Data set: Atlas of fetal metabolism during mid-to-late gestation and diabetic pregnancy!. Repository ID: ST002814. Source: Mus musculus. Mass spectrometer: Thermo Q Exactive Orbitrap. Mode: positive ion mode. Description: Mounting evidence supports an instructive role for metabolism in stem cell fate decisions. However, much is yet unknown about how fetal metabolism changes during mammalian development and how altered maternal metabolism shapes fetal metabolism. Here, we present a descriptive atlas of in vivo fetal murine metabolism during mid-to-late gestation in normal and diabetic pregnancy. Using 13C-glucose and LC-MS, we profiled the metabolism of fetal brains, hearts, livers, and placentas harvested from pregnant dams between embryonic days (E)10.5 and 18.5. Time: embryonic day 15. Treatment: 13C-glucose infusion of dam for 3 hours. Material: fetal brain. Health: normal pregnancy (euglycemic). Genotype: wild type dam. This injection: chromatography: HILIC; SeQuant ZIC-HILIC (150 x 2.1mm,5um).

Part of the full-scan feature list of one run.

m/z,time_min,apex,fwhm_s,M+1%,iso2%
133.1024,11.00,2.3e4,25,-,-
505.9571,11.00,2.2e4,28,-,-
188.1755,11.00,1.7e4,66,-,-
133.1013,11.00,1.4e4,28,-,-
344.0486,11.00,1.2e4,14,-,-
527.0329,11.00,1.1e4,14,-,-
522.9869,11.00,1.1e4,24,-,-
137.1104,11.00,1.1e4,21,-,-
546.9853,11.00,1.1e4,21,-,-
177.0865,11.00,9.6e3,35,-,-
262.9064,11.00,7.1e3,56,-,-
400.1464,11.00,5.3e3,35,-,-
306.0925,11.05,1.9e5,18,11,-
464.0805,11.05,1.4e5,18,47,-
328.0744,11.05,7.3e4,18,-,-
344.1842,11.05,4.5e4,21,15,-
466.0871,11.05,4.4e4,18,44,-
136.1071,11.05,3.9e4,25,-,-
163.1075,11.05,2.7e4,28,-,-
486.0623,11.05,2.5e4,18,48,-
177.0609,11.05,1.6e4,21,-,-
70.0658,11.05,1.4e4,25,-,-
527.9406,11.05,9.9e3,21,-,-
196.0928,11.05,9.2e3,14,-,-
157.0857,11.05,8.9e3,65,-,-
185.1536,11.05,6.0e3,53,-,-
306.0748,11.11,9.3e4,18,-,-
340.0622,11.11,2.1e4,28,-,-
195.0589,11.11,6.6e3,18,-,-
300.8910,11.11,6.1e3,49,-,-
179.1283,11.17,1.0e5,21,-,-
185.1283,11.17,5.5e4,38,-,-
372.0343,11.17,4.8e4,24,-,-
424.1011,11.17,4.5e4,17,-,-
243.1573,11.17,3.8e4,17,-,-
328.0572,11.17,2.2e4,17,-,-
118.0519,11.17,8.4e3,73,-,-
171.0531,11.17,7.9e3,53,-,-
394.0159,11.17,7.5e3,21,-,-
135.0804,11.17,6.3e3,42,-,-
242.9068,11.17,6.0e3,53,-,-
232.1652,11.17,5.6e3,14,-,-
142.9480,11.23,8.5e4,73,-,-
203.0064,11.23,4.1e4,80,-,-
184.1331,11.23,5.5e3,48,-,-
217.9498,11.29,2.4e4,70,-,-
201.9725,11.29,1.8e4,73,-,-
161.1057,11.29,1.8e4,32,-,-
158.9219,11.29,1.3e4,70,-,-
221.0169,11.29,7.4e3,73,-,-
372.2153,11.34,8.4e4,21,15,-
144.1018,11.34,2.8e4,42,-,-
162.1254,11.34,2.7e4,24,-,-
281.0865,11.34,1.3e4,21,-,-
240.9246,11.34,1.0e4,67,-,-
260.0101,11.34,9.9e3,73,-,-
354.0350,11.34,9.1e3,60,-,-
281.1279,11.34,7.0e3,14,-,-
384.9663,11.34,6.8e3,42,-,-
212.0331,11.34,6.3e3,53,-,-
169.0857,11.34,5.8e3,56,-,-
82.0143,11.34,5.6e3,56,-,-
104.0745,11.34,4.7e3,28,-,-
183.1102,11.41,6.3e4,21,-,-
161.0736,11.41,3.4e4,25,-,-
358.0291,11.41,3.3e4,24,-,-
161.1352,11.41,2.9e4,18,-,-
161.1227,11.41,2.8e4,18,-,-
205.0922,11.41,2.3e4,24,-,-
362.9843,11.41,2.2e4,59,-,-
188.1391,11.41,1.9e4,28,-,-
161.1196,11.41,1.2e4,21,-,-
161.1522,11.41,1.0e4,24,-,-
223.0900,11.41,9.5e3,21,-,-
96.9577,11.41,9.3e3,66,-,-
205.1181,11.41,8.2e3,35,-,-
406.1446,11.41,7.5e3,14,-,-
116.1072,11.41,7.3e3,56,-,-
143.0484,11.41,5.8e3,66,-,-
161.1842,11.46,2.1e4,24,-,-
161.1559,11.46,9.3e3,28,-,-
625.0053,11.46,6.8e3,14,-,-
127.0754,11.46,6.2e3,35,-,-
391.9597,11.46,6.0e3,49,-,-
161.0961,11.46,5.2e3,24,-,-
598.0669,11.52,6.7e4,21,26,15
603.0234,11.52,2.4e4,21,-,-
405.0089,11.52,1.6e4,21,-,-
239.9320,11.52,1.0e4,60,-,-
422.0350,11.52,9.1e3,14,-,-
180.9037,11.52,8.3e3,53,-,-
205.0040,11.52,6.8e3,59,-,-
288.2526,11.52,4.9e3,21,-,-
212.1785,11.58,3.9e4,28,-,-
160.0756,11.58,2.6e4,46,-,-
162.9289,11.58,1.9e4,60,-,-
256.0585,11.58,1.4e4,67,-,-
277.0944,11.58,7.8e3,46,-,-
322.9093,11.58,5.5e3,28,-,-
313.9827,11.58,5.4e3,28,-,-
256.1750,11.58,5.2e3,21,-,-
567.9614,11.58,5.0e3,18,-,-
251.9778,11.58,4.7e3,18,-,-
166.9748,11.58,4.6e3,18,-,-
523.9970,11.64,9.2e4,28,13,-
177.1020,11.64,3.0e4,49,-,-
220.9248,11.64,2.5e4,66,-,-
563.9761,11.64,1.8e4,32,-,-
545.9791,11.64,1.5e4,28,-,-
562.9926,11.64,1.2e4,32,-,-
197.0084,11.64,9.7e3,63,-,-
160.1079,11.64,9.3e3,161,-,-
202.0683,11.64,8.8e3,35,-,-
581.0034,11.64,8.7e3,21,-,-
585.9583,11.64,8.6e3,25,-,-
280.9832,11.64,7.7e3,53,-,-
244.0330,11.64,7.1e3,60,-,-
375.9370,11.64,6.6e3,60,-,-
185.1171,11.64,6.1e3,60,-,-
177.9935,11.64,5.6e3,35,-,-
561.9440,11.64,4.7e3,14,-,-
226.9361,11.64,4.6e3,21,-,-
128.9535,11.70,4.2e4,67,-,-
164.9299,11.70,3.1e4,70,-,-
261.1205,11.70,2.7e4,80,-,-
144.9273,11.70,2.0e4,63,-,-
163.0326,11.70,1.5e4,70,-,-
222.9205,11.70,8.5e3,42,-,-
136.9497,11.70,7.4e3,50,-,-
89.1078,11.70,7.4e3,49,-,-
239.9638,11.70,5.8e3,35,-,-
545.9624,11.70,5.2e3,14,-,-
195.9741,11.70,4.9e3,14,-,-
226.1073,11.70,4.6e3,25,-,-
193.0946,11.76,3.9e4,56,-,-
120.9724,11.76,2.3e4,56,-,-
209.0687,11.76,2.2e4,42,-,-
186.9439,11.76,1.9e4,49,-,-
223.9540,11.76,1.6e4,60,-,-
203.9555,11.76,1.6e4,56,-,-
202.9214,11.76,1.4e4,49,-,-
242.9990,11.76,1.4e4,63,-,-
168.9458,11.76,1.1e4,56,-,-
203.0525,11.76,9.9e3,46,-,-
586.9929,11.76,9.5e3,28,-,-
198.0008,11.76,9.0e3,67,-,-
290.0340,11.76,7.5e3,60,-,-
396.9148,11.76,6.6e3,39,-,-
274.1756,11.76,6.5e3,53,-,-
186.1123,11.76,6.0e3,39,-,-
202.1437,11.76,5.4e3,39,-,-
186.9117,11.76,4.3e3,25,-,-
122.0064,11.82,3.1e4,77,-,-
284.1963,11.82,2.9e4,90,-,-
275.0905,11.82,1.4e4,67,-,-
291.0680,11.82,1.2e4,77,-,-
274.0565,11.82,9.6e3,56,-,-
297.9601,11.82,9.5e3,63,-,-
180.0617,11.82,8.6e3,53,-,-
179.0276,11.82,7.7e3,42,-,-
274.9934,11.82,6.7e3,46,-,-
351.9366,11.82,6.4e3,35,-,-
325.1598,11.88,8.0e4,28,11,-
347.1417,11.88,2.0e4,27,-,-
251.1596,11.88,1.6e4,31,-,-
487.2122,11.88,7.5e3,14,-,-
273.9594,11.88,6.7e3,46,-,-
250.9938,11.88,6.6e3,53,-,-
257.1529,11.93,9.7e4,42,10,-
84.0809,11.93,3.3e4,14,-,-
147.1611,11.99,2.0e5,14,11,-
209.0745,11.99,6.1e4,27,-,-
231.0689,11.99,3.5e4,24,-,-
266.0783,11.99,3.3e4,27,-,-
235.0799,11.99,2.7e4,103,-,-
212.0750,11.99,2.7e4,17,-,-
249.0669,11.99,2.5e4,17,-,-
204.1341,11.99,2.4e4,23,-,-
311.0348,11.99,1.9e4,17,-,-
246.2823,11.99,1.6e4,17,-,-
289.0408,11.99,1.6e4,17,-,-
211.0719,11.99,1.2e4,14,-,-
151.0865,11.99,9.3e3,97,-,-
177.0545,11.99,9.0e3,127,-,-
153.1273,11.99,8.7e3,114,-,-
187.0962,11.99,8.7e3,53,-,-
370.2328,11.99,7.1e3,35,-,-
117.0912,11.99,6.4e3,97,-,-
255.0971,12.05,8.7e4,30,13,-
250.0505,12.05,8.6e4,75,12,-
210.1085,12.05,7.2e4,23,-,-
147.1010,12.05,6.8e4,17,-,-
147.1261,12.05,6.5e4,17,-,-
226.0858,12.05,6.1e4,26,-,-
289.0528,12.05,4.3e4,20,-,-
229.1542,12.05,3.7e4,30,-,-
123.5944,12.05,3.6e4,23,-,-
435.1583,12.05,3.1e4,17,-,-
363.0458,12.05,2.6e4,26,-,-
267.0586,12.05,2.2e4,20,-,-
212.1174,12.05,2.1e4,84,-,-
345.0482,12.05,2.0e4,20,-,-
212.0690,12.05,1.9e4,24,-,-
285.0688,12.05,1.8e4,23,-,-
225.0898,12.05,1.8e4,33,-,-
260.1714,12.05,1.7e4,21,-,-
186.1235,12.05,1.5e4,60,-,-
324.0625,12.05,1.2e4,20,-,-
169.1526,12.05,1.2e4,17,-,-
670.1009,12.05,1.2e4,14,-,-
173.1091,12.05,1.1e4,20,-,-
377.1612,12.05,1.1e4,14,-,-
447.3459,12.05,9.9e3,107,-,-
307.0507,12.05,9.2e3,13,-,-
185.0685,12.10,1.5e5,17,8,-
315.1871,12.10,1.3e5,20,18,15
337.1815,12.10,1.3e5,20,-,-
147.1299,12.10,1.3e5,23,17,-
84.0813,12.10,1.2e5,23,-,-
147.0878,12.10,8.3e4,23,-,-
147.1205,12.10,7.9e4,26,-,-
359.1635,12.10,7.5e4,17,-,-
251.1346,12.10,7.4e4,23,16,15
331.1644,12.10,7.2e4,20,-,-
413.1634,12.10,6.2e4,17,-,-
267.1123,12.10,6.0e4,26,-,-
267.0711,12.10,5.8e4,20,-,-
337.1691,12.10,5.7e4,20,-,-
461.2923,12.10,5.6e4,13,34,-
147.1028,12.10,5.3e4,20,-,-
477.2698,12.10,4.7e4,17,-,-
317.2178,12.10,4.2e4,20,-,-
340.1893,12.10,3.8e4,23,-,-
207.0505,12.10,3.8e4,20,-,-
483.2738,12.10,3.7e4,13,-,-
353.1463,12.10,3.0e4,17,-,-
499.2520,12.10,2.6e4,13,-,-
130.0696,12.10,2.2e4,23,-,-
402.1639,12.10,2.1e4,17,-,-
581.2499,12.10,2.0e4,13,-,-
247.1778,12.10,2.0e4,23,-,-
380.1817,12.10,1.9e4,13,-,-
225.0519,12.10,1.9e4,20,-,-
413.1764,12.10,1.9e4,13,-,-
112.0759,12.10,1.9e4,26,-,-
216.6316,12.10,1.8e4,17,-,-
189.1481,12.10,1.7e4,296,-,-
130.1252,12.10,1.6e4,17,-,-
429.1416,12.10,1.6e4,13,-,-
74.0237,12.10,1.6e4,53,-,-
288.1312,12.10,1.5e4,13,-,-
246.1394,12.10,1.5e4,14,-,-
559.2684,12.10,1.5e4,13,-,-
454.1953,12.10,1.5e4,20,-,-
710.2191,12.10,1.5e4,26,-,-
369.0556,12.10,1.5e4,17,-,-
447.0322,12.10,1.2e4,17,-,-
224.1280,12.10,1.1e4,133,-,-
432.2552,12.10,8.3e3,14,-,-
421.3210,12.10,7.7e3,115,-,-
142.1226,12.10,7.4e3,100,-,-
191.1024,12.15,1.9e5,26,7,-
129.1022,12.15,9.9e4,23,-,-
207.0918,12.15,3.3e4,26,-,-
399.1437,12.15,2.7e4,99,-,-
423.1822,12.15,1.6e4,30,-,-
475.1691,12.15,1.3e4,17,-,-
139.1116,12.15,1.1e4,153,-,-
101.1076,12.15,1.0e4,13,-,-
118.1002,12.15,9.4e3,47,-,-
380.1703,12.15,9.2e3,17,-,-
117.1388,12.15,8.3e3,66,-,-
112.0508,12.15,7.7e3,93,-,-
174.1236,12.21,6.7e4,23,-,-
512.1466,12.21,6.0e4,16,-,-
213.1321,12.21,1.0e4,53,-,-
150.0265,12.21,8.7e3,84,-,-
490.1647,12.27,1.7e5,20,-,-
212.0601,12.27,1.0e5,47,-,-
147.1366,12.27,6.3e4,19,-,-
506.1281,12.27,4.3e4,23,-,-
147.1405,12.27,2.5e4,20,-,-
833.2094,12.27,2.4e4,16,-,-
385.2438,12.27,1.7e4,23,-,-
274.2734,12.27,1.1e4,143,-,-
171.0881,12.27,8.9e3,73,-,-
127.0754,12.27,8.3e3,26,-,-
212.0117,12.32,1.0e5,50,-,-
136.0214,12.32,6.0e4,410,-,-
679.2684,12.32,4.3e4,16,-,-
492.1393,12.32,3.3e4,20,-,-
490.1501,12.32,3.3e4,23,37,-
212.1367,12.32,2.8e4,50,-,-
382.1999,12.32,2.2e4,20,-,-
212.0775,12.32,2.2e4,63,-,-
827.1970,12.32,2.0e4,13,-,-
212.0504,12.32,1.9e4,43,-,-
262.0500,12.32,1.8e4,33,-,-
244.1176,12.32,1.4e4,29,-,-
238.1796,12.32,1.3e4,196,-,-
104.0725,12.32,1.3e4,39,-,-
439.2097,12.32,1.3e4,19,-,-
215.1024,12.32,1.2e4,84,-,-
113.0599,12.32,9.3e3,50,-,-
316.1612,12.32,8.1e3,20,-,-
789.2504,12.37,2.0e5,16,37,12
353.1183,12.37,1.5e5,16,-,-
276.0708,12.37,1.4e5,16,17,-
681.1004,12.37,1.4e5,16,24,-
986.1954,12.37,1.4e5,13,37,-
194.0445,12.37,1.2e5,20,-,-
212.1263,12.37,1.1e5,23,-,-
256.1650,12.37,1.0e5,492,-,-
73.9025,12.37,9.7e4,13,-,-
286.0552,12.37,9.1e4,20,-,-
212.0549,12.37,8.4e4,20,-,-
212.1053,12.37,8.3e4,60,-,-
258.0603,12.37,7.8e4,20,-,-
533.1638,12.37,6.4e4,16,-,-
213.0939,12.37,6.2e4,56,-,-
401.0492,12.37,6.2e4,29,22,-
397.1080,12.37,5.9e4,16,-,-
981.2413,12.37,5.7e4,16,-,-
643.1445,12.37,5.2e4,16,-,-
571.1198,12.37,4.6e4,20,-,-
811.2221,12.37,4.1e4,16,39,-
130.0497,12.37,4.1e4,36,-,-
326.0895,12.37,3.8e4,16,-,-
147.0763,12.37,3.5e4,92,-,-
80.5183,12.37,3.0e4,16,-,-
73.3519,12.37,2.9e4,16,-,-
129.0173,12.37,2.8e4,13,-,-
876.2147,12.37,2.7e4,16,-,-
240.0497,12.37,2.5e4,16,-,-
629.1586,12.37,2.3e4,13,-,-
212.0721,12.37,2.2e4,73,-,-
348.0716,12.37,2.2e4,23,-,-
621.4435,12.37,2.0e4,63,-,-
196.0803,12.37,2.0e4,53,-,-
546.1587,12.37,2.0e4,16,-,-
212.1114,12.37,1.6e4,50,-,-
176.0339,12.37,1.6e4,13,-,-
166.0495,12.37,1.6e4,29,-,-
415.2105,12.37,1.4e4,40,-,-
128.0706,12.37,1.3e4,56,-,-
111.0069,12.37,1.3e4,13,-,-
422.0353,12.37,1.2e4,20,-,-
73.0651,12.37,1.1e4,183,-,-
189.1135,12.37,1.1e4,67,-,-
909.2057,12.37,1.1e4,16,-,-
331.0012,12.37,1.0e4,26,-,-
191.1276,12.37,9.9e3,106,-,-
225.1227,12.37,8.4e3,78,-,-
212.1290,12.43,1.3e5,36,-,-
212.1762,12.43,1.3e5,29,-,-
385.0720,12.43,9.4e4,29,23,17
322.2286,12.43,9.3e4,20,-,-
276.1953,12.43,8.8e4,500,-,-
687.1105,12.43,6.3e4,26,29,-
212.0156,12.43,5.9e4,57,-,-
322.0181,12.43,4.8e4,20,-,-
212.1084,12.43,2.7e4,67,-,-
400.0533,12.43,2.2e4,16,-,-
621.3185,12.43,2.0e4,16,-,-
344.2268,12.43,1.9e4,26,-,-
262.1433,12.43,1.2e4,47,-,-
202.1436,12.43,1.0e4,77,-,-
81.0176,12.43,9.6e3,114,-,-
104.0989,12.43,9.5e3,61,-,-
173.1284,12.43,9.4e3,435,-,-
394.1885,12.43,9.1e3,29,-,-
463.0945,12.43,9.0e3,16,-,-
256.1751,12.43,8.4e3,63,-,-
175.1796,12.48,1.7e5,13,-,-
212.0637,12.48,7.7e4,26,-,-
496.1876,12.48,6.2e4,16,19,-
703.0778,12.48,2.4e4,20,-,-
141.1133,12.48,2.1e4,719,-,-
176.0917,12.48,1.9e4,53,-,-
342.2019,12.48,1.7e4,16,-,-
167.1469,12.48,9.1e3,116,-,-
366.0398,12.54,1.3e5,29,13,-
175.0992,12.54,3.8e4,27,-,-
407.0542,12.54,3.8e4,26,26,-
382.0141,12.54,2.5e4,20,-,-
442.0217,12.54,2.1e4,26,-,-
462.1454,12.54,1.7e4,112,-,-
459.0483,12.54,1.6e4,20,-,-
180.0864,12.54,1.2e4,203,-,-
180.1016,12.54,9.3e3,105,-,-
195.0649,12.54,9.0e3,135,-,-
91.0542,12.54,8.6e3,47,-,-
175.1267,12.59,1.8e5,27,-,-
175.1125,12.59,1.6e5,27,-,-
175.1084,12.59,8.7e4,27,-,-
175.1510,12.59,7.1e4,33,-,-
70.0651,12.59,4.9e4,20,-,-
518.1712,12.59,4.3e4,17,-,-
175.1313,12.59,3.6e4,33,-,-
130.0975,12.59,3.1e4,27,-,-
